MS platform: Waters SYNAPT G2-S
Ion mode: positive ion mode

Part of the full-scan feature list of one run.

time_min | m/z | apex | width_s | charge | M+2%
13.78 | 124.977 | 3.7e2 | 24 | - | -
13.78 | 233.879 | 3.6e2 | 32 | - | -
13.78 | 173.869 | 3.5e2 | 23 | - | -
13.78 | 183.956 | 3.4e2 | 20 | - | -
13.78 | 290.857 | 3.1e2 | 43 | - | -
13.78 | 289.912 | 3.0e2 | 44 | - | -
13.78 | 151.946 | 2.9e2 | 20 | - | -
13.78 | 409.758 | 2.9e2 | 15 | - | -
13.78 | 128.972 | 2.8e2 | 60 | - | -
13.78 | 174.938 | 2.1e2 | 51 | - | -
13.83 | 114.971 | 2.9e3 | 43 | - | -
13.83 | 275.888 | 1.7e3 | 43 | - | -
13.83 | 303.883 | 1.3e3 | 32 | 1 | -
13.83 | 193.917 | 1.2e3 | 39 | - | -
13.83 | 411.755 | 1.2e3 | 28 | 1 | -
13.83 | 116.951 | 1.1e3 | 47 | - | -
13.83 | 191.931 | 9.4e2 | 39 | - | -
13.83 | 218.867 | 8.3e2 | 39 | - | -
13.83 | 149.907 | 7.6e2 | 39 | - | -
13.83 | 222.959 | 6.9e2 | 47 | - | -
13.83 | 396.790 | 6.1e2 | 20 | - | -
13.83 | 192.932 | 6.0e2 | 39 | - | -
13.83 | 177.901 | 5.7e2 | 78 | - | -
13.83 | 210.407 | 4.3e2 | 20 | - | -
13.83 | 174.878 | 4.2e2 | 23 | - | -
13.83 | 425.783 | 3.7e2 | 39 | - | -
13.83 | 293.856 | 3.5e2 | 24 | - | -
13.83 | 168.917 | 3.5e2 | 20 | - | -
13.83 | 216.933 | 3.4e2 | 43 | - | -
13.83 | 210.937 | 3.4e2 | 28 | - | -
13.83 | 143.966 | 2.6e2 | 32 | - | -
13.83 | 157.897 | 2.5e2 | 36 | - | -
13.83 | 277.893 | 2.5e2 | 35 | - | -
13.83 | 104.958 | 2.2e2 | 20 | - | -
13.83 | 205.416 | 2.0e2 | 31 | - | -
13.91 | 276.884 | 1.3e3 | 32 | - | -
13.91 | 234.862 | 1.2e3 | 28 | - | -
13.91 | 246.862 | 9.0e2 | 36 | - | -
13.91 | 322.888 | 7.2e2 | 44 | - | -
13.91 | 188.937 | 5.4e2 | 39 | - | -
13.91 | 177.967 | 5.0e2 | 35 | - | -
13.91 | 414.268 | 4.4e2 | 72 | - | -
13.91 | 288.915 | 3.7e2 | 52 | - | -
13.91 | 178.909 | 3.5e2 | 60 | - | -
13.91 | 142.931 | 3.5e2 | 47 | - | -
13.91 | 149.927 | 3.4e2 | 55 | - | -
13.91 | 173.929 | 3.3e2 | 28 | - | -
13.91 | 185.927 | 3.0e2 | 47 | - | -
13.91 | 335.858 | 3.0e2 | 36 | - | -
13.91 | 114.936 | 2.8e2 | 31 | - | -
13.91 | 451.788 | 2.1e2 | 28 | - | -
13.91 | 334.823 | 1.5e2 | 24 | - | -
13.97 | 385.839 | 4.9e2 | 39 | - | -
13.97 | 260.861 | 4.9e2 | 32 | - | -
13.97 | 224.907 | 4.4e2 | 36 | - | -
13.97 | 408.852 | 2.9e2 | 39 | - | -
13.97 | 116.927 | 2.5e2 | 47 | - | -
13.97 | 217.892 | 2.2e2 | 31 | - | -
14.05 | 157.962 | 3.8e2 | 28 | - | -
14.05 | 226.390 | 3.6e2 | 23 | - | -
14.05 | 168.923 | 2.3e2 | 32 | - | -
14.05 | 170.927 | 2.3e2 | 32 | - | -
14.11 | 207.944 | 3.1e2 | 55 | - | -
14.11 | 445.803 | 2.5e2 | 62 | - | -
14.11 | 261.919 | 2.2e2 | 40 | - | -
14.11 | 227.938 | 1.7e2 | 24 | - | -
14.18 | 275.878 | 3.2e2 | 32 | - | -
14.18 | 263.867 | 3.1e2 | 20 | - | -
14.18 | 326.865 | 2.4e2 | 44 | - | -
14.18 | 179.937 | 1.5e2 | 42 | - | -
14.24 | 359.833 | 1.8e2 | 39 | - | -
14.24 | 180.914 | 1.5e2 | 28 | - | -
14.24 | 235.872 | 1.3e2 | 24 | - | -
14.30 | 193.930 | 6.0e2 | 75 | - | -
14.30 | 169.907 | 3.4e2 | 39 | - | -
14.30 | 234.922 | 2.8e2 | 39 | - | -
14.37 | 211.927 | 3.2e2 | 51 | - | -
14.37 | 153.919 | 2.7e2 | 55 | - | -
14.37 | 252.899 | 2.2e2 | 24 | - | -
14.37 | 246.857 | 1.8e2 | 31 | - | -
14.37 | 318.851 | 1.2e2 | 31 | - | -
14.43 | 255.876 | 7.0e2 | 51 | - | -
14.43 | 238.929 | 3.1e2 | 32 | - | -
14.43 | 161.097 | 2.1e2 | 31 | - | -
14.43 | 339.831 | 1.8e2 | 28 | - | -
14.43 | 206.951 | 1.7e2 | 31 | - | -
14.43 | 229.156 | 1.4e2 | 36 | - | -
14.43 | 331.843 | 1.2e2 | 31 | - | -
14.51 | 258.883 | 2.8e2 | 40 | - | -
14.51 | 135.945 | 1.6e2 | 47 | - | -
14.57 | 219.935 | 2.5e2 | 24 | - | -
